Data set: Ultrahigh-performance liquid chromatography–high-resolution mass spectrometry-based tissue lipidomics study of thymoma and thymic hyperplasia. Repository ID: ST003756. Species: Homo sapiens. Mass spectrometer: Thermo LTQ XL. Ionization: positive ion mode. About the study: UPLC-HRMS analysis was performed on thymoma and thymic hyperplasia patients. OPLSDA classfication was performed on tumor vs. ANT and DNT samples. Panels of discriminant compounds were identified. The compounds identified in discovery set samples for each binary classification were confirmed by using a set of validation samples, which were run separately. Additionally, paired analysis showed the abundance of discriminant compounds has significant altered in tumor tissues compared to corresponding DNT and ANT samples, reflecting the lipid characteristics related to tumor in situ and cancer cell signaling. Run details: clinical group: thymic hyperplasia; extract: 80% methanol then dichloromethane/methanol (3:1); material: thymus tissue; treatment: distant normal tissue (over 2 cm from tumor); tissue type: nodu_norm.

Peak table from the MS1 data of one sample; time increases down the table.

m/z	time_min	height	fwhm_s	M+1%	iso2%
510.352	1.08	2.4e3	8	-	-
197.153	1.08	2.2e3	14	-	-
120.065	1.08	2.2e3	8	-	-
559.225	1.08	2.1e3	4	-	-
325.321	1.10	6.1e4	8	12	-
554.174	1.10	4.2e4	5	28	12
298.346	1.10	1.8e4	5	20	-
350.326	1.10	1.6e4	6	15	-
582.204	1.10	1.6e4	5	30	-
546.397	1.10	1.2e4	5	24	-
518.366	1.10	8.0e3	4	-	-
274.269	1.10	7.1e3	11	-	-
378.356	1.10	6.0e3	6	-	-
364.214	1.10	5.9e3	6	-	-
755.526	1.10	5.4e3	9	110	-
382.439	1.10	5.2e3	5	-	-
482.357	1.10	5.1e3	6	-	-
388.392	1.10	4.3e3	12	-	-
372.310	1.10	4.3e3	6	-	-
777.538	1.10	4.2e3	6	84	-
470.340	1.10	3.5e3	6	-	-
460.252	1.10	2.7e3	6	-	-
824.561	1.10	2.2e3	5	-	-
583.320	1.10	2.2e3	8	-	-
526.311	1.12	2.3e4	7	22	-
672.523	1.12	1.4e4	5	37	-
172.115	1.12	8.6e3	4	-	-
369.382	1.12	8.5e3	5	15	-
377.210	1.12	8.3e3	4	-	-
371.362	1.12	7.2e3	5	-	-
808.566	1.12	6.5e3	7	60	-
733.516	1.12	5.9e3	6	71	-
274.281	1.12	4.3e3	13	-	-
438.296	1.12	4.1e3	4	-	-
508.373	1.12	4.1e3	5	-	-
494.323	1.12	3.5e3	6	-	-
306.300	1.12	2.9e3	9	-	-
118.122	1.12	2.5e3	13	-	-
146.173	1.12	2.4e3	7	-	-
111.091	1.13	5.0e4	21	4	-
